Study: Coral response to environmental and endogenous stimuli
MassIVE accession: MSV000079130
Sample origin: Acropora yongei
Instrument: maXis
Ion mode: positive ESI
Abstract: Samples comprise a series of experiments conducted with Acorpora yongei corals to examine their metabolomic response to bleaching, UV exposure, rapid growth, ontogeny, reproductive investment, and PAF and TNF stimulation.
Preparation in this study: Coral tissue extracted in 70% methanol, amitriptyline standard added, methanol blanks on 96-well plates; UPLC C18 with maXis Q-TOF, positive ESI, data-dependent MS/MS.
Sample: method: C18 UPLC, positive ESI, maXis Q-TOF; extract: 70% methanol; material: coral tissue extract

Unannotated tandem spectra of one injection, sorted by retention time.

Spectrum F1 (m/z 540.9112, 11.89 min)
strong (>30%): 200.9518
medium (5-30%): 158.9653 523.2817 137.0546 135.0036 244.9845 160.9726 539.2734 265.1448 209.1163 226.9484 336.9334 228.9517 412.8360 169.0480 430.9027 197.9696 272.0792

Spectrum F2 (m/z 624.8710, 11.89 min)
strong (>30%): 226.9512 216.9240 158.9641 294.9489 218.9128
medium (5-30%): 215.0723 379.9397 285.0764 336.9240 541.0532 353.9324 402.9604 135.0026 377.2252 268.9565 472.9155 377.3451 247.0916

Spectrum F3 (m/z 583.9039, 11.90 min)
strong (>30%): 226.9518 243.9425
medium (5-30%): 158.9622 200.9508 107.9670 273.1406 135.0026 336.9408 106.9500 200.9671 90.9739 268.9663 445.3280 342.9402 362.9261 123.0382 352.8998 241.9908

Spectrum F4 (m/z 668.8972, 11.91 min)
strong (>30%): 226.9544 430.9104 362.9213 464.8654
medium (5-30%): 294.9352 463.8747 431.9088 475.4768 328.9048 396.8888 435.2473 655.8546 530.9580 283.2714 423.9041 666.4292 344.9739 433.2608

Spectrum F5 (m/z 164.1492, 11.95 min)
strong (>30%): 135.1036 134.0944 149.1199 120.0811
medium (5-30%): 136.1065 117.0588 137.1120 109.0859 147.0984 107.0893 122.0923 121.0784 107.0708 133.0847 148.1107 153.0751 162.1377
weak (<5%): 119.0569

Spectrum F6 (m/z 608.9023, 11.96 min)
strong (>30%): 336.9267 200.9515 226.9503
medium (5-30%): 404.9151 268.9442 406.9547 135.0018 337.9271 269.9708 472.9277 129.9829 221.1107 279.1713 283.2763 338.9673 430.9139 158.9654 553.6725

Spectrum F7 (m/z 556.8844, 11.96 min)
strong (>30%): 226.9484 158.9641 216.9223
medium (5-30%): 200.9507 336.9277 218.9182 90.9771 398.8614 230.9299 285.1082 355.9737 129.9874 123.0375 239.9503 362.9315 299.9170 149.0139 434.9001

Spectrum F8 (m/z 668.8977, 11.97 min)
strong (>30%): 226.9518 430.9182 158.9648 566.8824
medium (5-30%): 634.8690 228.9514 582.8903 325.9677 665.5444 270.9776 483.3611 328.9063 465.9250 326.9242 475.9427 394.8779 410.1851 293.1485

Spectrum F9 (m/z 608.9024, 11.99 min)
strong (>30%): 200.9523 336.9305 226.9513
medium (5-30%): 129.9875 158.9655 270.9784 265.9603 337.9347 425.2454 286.0115 379.9182 402.8488 606.5208 465.2220 132.9892 227.9591 186.0769 196.0733

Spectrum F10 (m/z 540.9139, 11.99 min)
strong (>30%): 200.9520
medium (5-30%): 135.0034 158.9615 219.9271 299.1096 269.0709 263.1622 227.9591 193.0834 201.9596 270.9789 539.3467 243.9422 295.0892 291.8775 226.9529 315.1982 527.3600

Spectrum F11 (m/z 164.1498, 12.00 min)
strong (>30%): 135.1041 134.0967 149.1191
medium (5-30%): 148.1107 136.1073 120.0789 123.0953 71.9429 106.0689 135.1352 150.1212 108.0855 160.1097 121.1051 121.0876 146.0952 93.0718 133.0944

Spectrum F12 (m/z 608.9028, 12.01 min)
strong (>30%): 336.9288 226.9524 200.9519 404.9163
medium (5-30%): 362.9365 472.9662 270.9744 542.9515 406.9583 472.8864 606.8555 265.9938 304.9886 294.9310 253.1150 363.9306 475.1284 265.9662

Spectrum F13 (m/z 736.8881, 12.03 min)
strong (>30%): 226.9517 158.9646 430.9145 362.9281 702.8539 498.9097
medium (5-30%): 294.9440 431.9115 379.9139 226.1073 447.9075 566.8839 393.9518 274.8782 396.8645 242.9189 464.8838 530.8573

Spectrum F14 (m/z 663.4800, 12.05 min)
strong (>30%): 551.3290 495.2630 226.9524 552.3347 607.3916 430.9125
medium (5-30%): 608.3923 200.9480 496.2640 420.8829 362.9225 111.0759 394.8769 480.1156 376.1067 423.2667 345.1271 329.2494

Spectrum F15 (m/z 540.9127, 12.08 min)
strong (>30%): 200.9510 158.9600 226.9535 134.9991
medium (5-30%): 132.9861 243.9438 202.9846 407.1317 308.9033 336.9264 197.9780 203.0186 270.9725 315.2174 434.8962 370.8799 499.3082 339.1563

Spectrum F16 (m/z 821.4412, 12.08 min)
strong (>30%): 685.4377 226.9503
medium (5-30%): 446.8850 393.9127 422.9066 200.9530 265.9655 615.5921 404.9151 216.9199 336.9238 540.8944 236.9939 683.9275 647.5493 567.9009 294.9438 596.9908

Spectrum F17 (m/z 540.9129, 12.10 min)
strong (>30%): 200.9520 158.9659
medium (5-30%): 135.0056 226.9566 129.9887 135.0535 233.1140 469.3042 270.9773 539.3444 447.3210 347.1694 296.1566 132.9639 469.8562 430.8490 197.0777 267.0667

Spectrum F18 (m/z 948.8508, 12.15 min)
strong (>30%): 226.9516 744.8347 608.8713 812.8282
medium (5-30%): 540.8889 242.9221 475.9557 511.9949 896.8259 553.3869 882.8392 228.9623 647.8730 200.9537 465.2101 854.8231 270.9855 676.8614

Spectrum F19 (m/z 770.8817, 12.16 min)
strong (>30%): 226.9514 362.9275 430.9155
medium (5-30%): 294.9406 158.9617 498.8979 566.8873 363.9303 227.9579 431.9263 419.2761 450.8824
weak (<5%): 226.8264 617.9252 411.3067 642.8380 404.9154 429.8352

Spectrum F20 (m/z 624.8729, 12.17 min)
strong (>30%): 352.8959 226.9523 216.9230
medium (5-30%): 420.8871 362.9393 610.9299 200.9518 553.4108 158.9628 623.3344 263.1348 266.1230 473.9046 268.9583 238.9865 265.9931 486.8293 542.9315

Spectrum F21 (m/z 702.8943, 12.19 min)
strong (>30%): 226.9521
medium (5-30%): 362.9276 158.9639 294.9375 430.9168 227.9571
weak (<5%): 106.9597 218.9294 294.9691 345.1408 135.0043 90.9791 386.8861 197.8766 226.8864 699.5582 700.5886 498.1619

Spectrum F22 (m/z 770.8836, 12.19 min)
strong (>30%): 362.9285 226.9521 430.9161
medium (5-30%): 294.9384 158.9617 363.9240 498.8995 227.9610 566.9125 266.9679 228.9590 404.8063 120.9888 244.9621 301.2147 383.3243
weak (<5%): 310.9251 404.8984

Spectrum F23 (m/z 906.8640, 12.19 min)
strong (>30%): 430.9132 362.9282 226.9506
medium (5-30%): 566.8964 294.9391 431.9176 498.9018 158.9639 488.8774 770.8468 838.8360 358.9921 702.8618 227.9579 501.4188 762.7968 544.9973 903.5540

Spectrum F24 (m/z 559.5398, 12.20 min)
strong (>30%): 226.9479 200.9552 216.9245 218.9165 217.0841 298.9182 158.9651 301.2147 230.9303 227.9510 333.1579 473.1773 328.8419 524.3087 557.4427 229.2880
medium (5-30%): 248.9303 336.9246

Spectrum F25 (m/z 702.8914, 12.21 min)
strong (>30%): 226.9527 362.9306
medium (5-30%): 294.9409 158.9638 430.9129 227.9599 364.9315
weak (<5%): 228.9575 566.8932 635.8914 320.9049 299.3088 701.3776 493.2720 361.1498 643.5678 524.8395 231.0643

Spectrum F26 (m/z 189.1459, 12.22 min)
strong (>30%): 134.0956 174.1160
medium (5-30%): 149.1217 150.1261 134.1252 149.1843 121.0856 148.1075 142.0668 173.1086 147.0968 146.0944 173.1296 175.1308 160.1125
weak (<5%): 130.9383 135.0997

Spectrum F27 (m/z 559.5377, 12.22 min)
strong (>30%): 226.9554 158.9655 216.9244 218.9258 337.3059 137.0568 330.8782 366.9063 296.0845 474.8821 289.1024
medium (5-30%): 200.9558 357.1595 552.1172 334.8833 460.3406 293.1365 344.2458

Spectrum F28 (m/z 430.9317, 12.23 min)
strong (>30%): 158.9645
medium (5-30%): 226.9539 90.9758 159.9672 311.2965 161.0231 217.1116 227.9591
weak (<5%): 371.2041 363.1804 123.0405 150.1273 197.1225 341.1993 429.1613 174.9914 371.1620 244.9690

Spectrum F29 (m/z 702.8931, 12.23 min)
strong (>30%): 226.9526 362.9288
medium (5-30%): 294.9406 158.9646 430.9144 634.8688
weak (<5%): 227.9533 570.8708 200.9548 296.9382 501.8493 169.0429 251.1187 557.2880 276.9794 90.9796 384.2191 637.4137

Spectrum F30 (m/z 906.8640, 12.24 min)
strong (>30%): 430.9157 226.9534 498.9004 362.9291
medium (5-30%): 566.8938 158.9666 499.9124 294.9428 431.9172 636.8862 634.8931 571.1340 563.3651 460.9477 500.9059 230.9859 642.1254 200.9479

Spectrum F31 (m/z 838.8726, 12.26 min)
strong (>30%): 430.9158 226.9516 362.9273 498.9043
medium (5-30%): 294.9364 158.9625 566.8879 227.9570 770.8498 431.9189 432.9198 363.9565 159.9684 502.8683 712.8271 519.8705 90.9849 173.0766

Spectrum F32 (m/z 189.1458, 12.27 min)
strong (>30%): 134.0966 149.1196
medium (5-30%): 135.1009 148.1090 122.0940 174.1201 153.1359 146.0987 118.9681 130.0648 100.9540 160.1064 150.1216 118.0624 173.1133 172.1066 149.0355 162.1253

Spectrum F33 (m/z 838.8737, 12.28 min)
strong (>30%): 226.9514 362.9249 430.9145 498.9004
medium (5-30%): 566.8896 158.9654 294.9409 634.8698 431.9183 296.9498 173.0786 566.9332 693.3379 363.9320 495.8672 434.0537 703.6946 189.0328

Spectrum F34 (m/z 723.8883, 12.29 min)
strong (>30%): 226.9495 685.4338
medium (5-30%): 665.4107 270.9890 362.9294 686.4433 430.9149 381.0359 245.9339 200.9520 475.0225 294.9458 466.2193 135.0018 508.1383 352.8975 474.9054 721.6306

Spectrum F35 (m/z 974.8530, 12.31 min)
strong (>30%): 430.9153 362.9297 498.9032 226.9498 566.8941 634.8772
medium (5-30%): 158.9638 567.8977 702.8586 336.9388 270.9922 294.9353 909.0738 515.4414 364.9286 309.9815 587.8549 90.9753

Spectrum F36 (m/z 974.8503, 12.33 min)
strong (>30%): 226.9538 566.8911 430.9184 498.9048 362.9247 702.8632 634.8784 770.8643 294.9348
medium (5-30%): 227.9526 635.9039 702.3052 704.8696 158.9621 395.3021 772.8306 887.8771 527.4139

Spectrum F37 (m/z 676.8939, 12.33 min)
strong (>30%): 336.9339 404.9139 226.9520 472.9053
medium (5-30%): 540.8962 362.9298 200.9501 265.9683 407.9651 227.9597 426.1151 310.9368 404.7156 430.9230 447.9039 268.9555 294.9417 149.0706

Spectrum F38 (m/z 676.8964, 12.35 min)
strong (>30%): 336.9301 472.9073 226.9492 200.9548 135.0021 404.9164
medium (5-30%): 338.9825 270.9803 469.9197 265.9644 242.9175 406.9398 294.9534 338.9495 676.8871 420.8857 158.9654 584.9149

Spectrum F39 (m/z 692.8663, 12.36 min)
strong (>30%): 226.9530 158.9630
medium (5-30%): 200.9517 362.9285 404.9166 352.8919 615.8329 140.9661 367.9139 472.9114 295.0926 45.0477 467.1986 570.8535 294.9444 342.8667 689.5278 354.9068

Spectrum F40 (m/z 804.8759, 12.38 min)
strong (>30%): 362.9279 226.9529 430.9146
medium (5-30%): 277.8232 472.9090 801.7300 217.1926 265.9803 566.8693 431.7191 770.8632 669.1854 627.6252 464.8289 702.8652 635.8588 363.9185 498.9174

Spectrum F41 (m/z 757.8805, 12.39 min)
strong (>30%): 226.9514
medium (5-30%): 352.8931 488.8658 420.8920 498.9041 556.8594 540.8900 624.8589 200.9530 400.2026 302.9685 421.8831 379.9302 430.9315 270.9826 158.9641 353.0926 683.8500

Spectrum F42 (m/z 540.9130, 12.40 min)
strong (>30%): 200.9521
medium (5-30%): 226.9527 158.9686 270.9792 129.9905 199.9786 197.9759 301.2175 135.0041 301.0966 385.1725 466.9542 506.8468 507.3219 336.9384 202.9900 323.1386 330.2574

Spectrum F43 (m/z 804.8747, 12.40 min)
strong (>30%): 226.9510 498.9033 362.9205 702.8779 430.9169
medium (5-30%): 158.9628 566.8976 431.9095 446.9012 411.2737 265.9667 198.9498 363.8151 227.9590 295.9525 266.2069 307.0587 600.8766

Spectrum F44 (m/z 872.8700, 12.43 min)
strong (>30%): 226.9527 362.9281 498.9074 430.9114
medium (5-30%): 566.8892 634.8760 158.9635 770.8390 472.9166 223.0888 573.5247 294.9429 532.8914 602.8835 537.9108 558.9294 364.9359 447.9200

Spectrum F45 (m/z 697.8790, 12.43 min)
strong (>30%): 226.9531 362.9214
medium (5-30%): 488.8702 541.9619 430.9112 336.9239 234.9057 678.7837 307.1565 259.9095 354.9088 218.9319 337.0407 227.9517 203.1035 616.6041 666.7973 490.8630

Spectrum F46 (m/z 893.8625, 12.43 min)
strong (>30%): 226.9525 430.9136 498.8940 420.8864
medium (5-30%): 352.8978 540.8864 158.9619 556.7062 421.2338 520.1461 447.8990 200.9508 379.9255 421.0950 625.0787 650.8648 567.9097 625.8352

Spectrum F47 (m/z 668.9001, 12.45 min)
strong (>30%): 226.9506 430.9149 498.9004
medium (5-30%): 158.9632 270.9774 566.8901 362.9278 312.9067 431.9263 465.2182 200.9591 268.9623 354.8964 337.9253 479.4828 499.9167 99.0769 420.8619

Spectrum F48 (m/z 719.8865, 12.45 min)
strong (>30%): 226.9491 447.8990 430.9038 379.9136 158.9613
medium (5-30%): 378.9006 448.8764 446.8968 243.9425 362.9266 294.9296 675.2827 362.9727 583.7548 465.2224 514.8217 244.9577 383.9391

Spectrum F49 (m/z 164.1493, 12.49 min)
strong (>30%): 135.1025 134.0953
medium (5-30%): 149.1179 120.0782 106.0677 136.1071 121.0876 148.1132 103.0540 107.9307 118.0790 108.0734 137.1140 146.0977 94.0644 134.0018 148.0842 131.0721

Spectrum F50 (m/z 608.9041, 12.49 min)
strong (>30%): 200.9510 226.9475
medium (5-30%): 129.9857 158.9627 330.8893 270.9781 268.9682 265.9631 290.9467 430.9146 249.1757 227.9475 268.9242 97.0976 284.2707 362.9256 437.3086 90.9767

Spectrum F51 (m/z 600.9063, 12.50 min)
strong (>30%): 226.9516 158.9623 430.9186 200.9533
medium (5-30%): 362.9185 294.9368 347.3214 599.2411 227.9565 289.1740 531.4247 597.5762 498.8817 150.1329 216.9215 571.8699 323.1552 336.9286

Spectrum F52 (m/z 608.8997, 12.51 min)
strong (>30%): 336.9259 200.9507 270.9902
medium (5-30%): 268.9456 430.9092 405.9274 226.9518 265.9599 336.7960 404.9172 424.2291 606.4020 450.8522 333.9524 447.9032 132.9836 606.1962 219.2088

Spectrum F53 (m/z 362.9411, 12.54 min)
strong (>30%): 158.9624
medium (5-30%): 226.9495 231.0697 91.9779 230.0581 149.0885 221.1126 297.0959 159.9649 361.2331 240.0601 232.0674 361.1499 90.9767 343.1833 359.3707
weak (<5%): 361.3655 217.8428

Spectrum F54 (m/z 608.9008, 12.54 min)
strong (>30%): 200.9495 336.9259
medium (5-30%): 362.9230 337.9204 265.9587 226.9515 472.8985 404.9115 471.4183 158.9596 606.3848 135.0022 237.1091 284.1465 504.8529 242.9302 268.9635 270.9814

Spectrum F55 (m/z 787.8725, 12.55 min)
strong (>30%): 226.9499 242.9226 310.9228 362.9165 447.9034 245.9390
medium (5-30%): 124.0899 123.0899 135.0058 379.9258 785.5055 294.9635 540.8931 608.9064 107.9679 378.9024 498.8831 159.0374

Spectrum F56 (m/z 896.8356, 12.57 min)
strong (>30%): 226.9492 420.8806 430.9109 352.8993 362.9239 158.9631
medium (5-30%): 420.9606 554.9417 624.8520 271.0943 336.9362 539.9158 294.9326 498.8960 489.8904 200.9481 284.9509 488.8768

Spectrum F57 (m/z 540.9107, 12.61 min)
strong (>30%): 200.9532
medium (5-30%): 135.0016 266.9628 158.9625 129.9906 255.1209 123.0427 265.9637 228.9578 226.9521 263.1331 202.9547 215.0637 242.9404 299.9224 243.9406 270.2703 326.8401

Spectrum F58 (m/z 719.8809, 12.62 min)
strong (>30%): 226.9536 311.9300 158.9655 336.9308
medium (5-30%): 362.9193 200.9555 173.0748 673.0764 379.9160 394.8755 243.9434 335.0804 310.9325 401.9504 430.9195 697.8095 205.0753 576.5164

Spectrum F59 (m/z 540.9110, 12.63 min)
strong (>30%): 200.9546
medium (5-30%): 135.0018 129.9900 197.9743 201.9538 264.9179 90.9796 268.9760 268.9401 121.0616 221.9711 107.9660 278.1430 158.9668 265.9626 269.8776 538.5905 202.9999

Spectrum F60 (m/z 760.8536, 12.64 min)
strong (>30%): 226.9540 362.9300 430.9192
medium (5-30%): 420.8889 283.9685 540.8888 336.9311 472.9544 608.9061 422.8852 158.9681 217.9245 393.3029 200.9548 216.9216 227.9559 634.8683 449.0779

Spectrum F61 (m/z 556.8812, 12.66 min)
strong (>30%): 226.9528
medium (5-30%): 430.9181 158.9624 362.9344 502.8838 216.9225 352.9046 227.9644 422.8874 230.9338 150.1463 329.2469 350.9648 459.7890 524.3689 218.9186 491.2134 308.9217

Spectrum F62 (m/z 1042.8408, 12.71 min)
strong (>30%): 226.9533 566.8904 362.9204 430.9171 634.8734 702.8647 498.9018
medium (5-30%): 843.3524 770.8369 158.9635 838.8251 831.0869 294.9349 311.0124 770.8653 270.9789 807.7810 772.8560

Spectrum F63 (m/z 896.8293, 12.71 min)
strong (>30%): 226.9509 430.9156 420.8849 158.9621
medium (5-30%): 447.9077 352.9003 490.8745 488.8635 605.2758 692.8279 704.8303 505.2982 556.8599 623.1599 486.9161 310.9106 622.8966 676.8722

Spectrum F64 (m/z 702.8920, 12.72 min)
strong (>30%): 226.9515 362.9279
medium (5-30%): 294.9350 158.9630 430.9137 227.9552
weak (<5%): 364.9441 498.9021 363.9305 667.8936 665.4681 295.9477 323.1178 380.9548 431.9174 366.9009 572.9634 336.9208

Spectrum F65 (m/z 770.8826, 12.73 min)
strong (>30%): 362.9259 226.9517 430.9167
medium (5-30%): 294.9392 158.9638 431.9083 364.9280 634.8912 570.8787 363.9246 496.8256 268.9551
weak (<5%): 296.9434 437.1879 498.8976 377.2040 685.8862 226.9869

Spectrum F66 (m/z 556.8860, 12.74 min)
strong (>30%): 216.9240 226.9509 158.9671
medium (5-30%): 200.9557 270.9745 162.9473 371.9655 217.0851 284.9002 458.8836 554.3617 217.9228 218.0762 366.9139 554.2961 195.1008 554.8820 268.9355

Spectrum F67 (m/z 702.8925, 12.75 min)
strong (>30%): 226.9512 362.9265
medium (5-30%): 158.9639 294.9398 430.9154 227.9548
weak (<5%): 364.9446 498.9017 431.9248 641.6100 228.9630 157.1019 580.9282 701.3755 175.9582 200.9510 227.0126 294.8692

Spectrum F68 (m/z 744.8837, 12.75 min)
strong (>30%): 472.9057 430.9071 404.9112 226.9540 242.9196
medium (5-30%): 540.8929 265.9636 270.9829 608.8763 382.3006 336.9268 405.9247 498.9043 406.9462 473.2428 362.9196 539.9501 446.1458

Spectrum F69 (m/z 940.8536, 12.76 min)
strong (>30%): 226.9502 362.9274 430.9239
medium (5-30%): 420.8758 498.9207 228.9629 634.8668 406.9398 444.8352 461.0056 170.0762 593.8499 599.8497 706.8678 597.9551 600.9079 623.5690 366.9091

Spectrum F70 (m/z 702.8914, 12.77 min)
strong (>30%): 226.9525
medium (5-30%): 362.9242 294.9388 158.9653 430.9135 363.9343
weak (<5%): 227.9550 430.9809 521.1696 356.8576 214.9490 336.9323 355.1903 224.9513 302.2141 493.1071 296.9404 359.2867

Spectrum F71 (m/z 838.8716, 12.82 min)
strong (>30%): 430.9152 362.9287 226.9530
medium (5-30%): 498.9018 158.9645 294.9434 431.9180 363.9322 566.8911 228.9615
weak (<5%): 227.9583 227.9912 335.9795 364.9417 634.8890 218.0413 702.8538 159.9657

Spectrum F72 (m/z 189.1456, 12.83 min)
strong (>30%): 134.0963 149.1214
medium (5-30%): 135.1003 174.1276 144.0827 160.0718 173.1082 174.1108 148.9949 162.0773 160.1115 146.0935 121.0919 158.0963 175.1329
weak (<5%): 158.1814

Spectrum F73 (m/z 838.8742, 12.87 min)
strong (>30%): 430.9128 362.9228 226.9493
medium (5-30%): 498.9024 566.8807 294.9348 158.9632 634.8710 363.9299 770.8588 500.9045 431.9205 228.9573 431.9608 694.8455 269.1366 499.8947 559.5159

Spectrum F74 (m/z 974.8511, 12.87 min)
strong (>30%): 566.8828 498.9016 430.9130 226.9494 634.8749 362.9224 702.8666
medium (5-30%): 770.8409 294.9392 268.9440 158.9644 200.9529 567.8757 217.0888 363.9203 378.8970 243.9427 298.0232
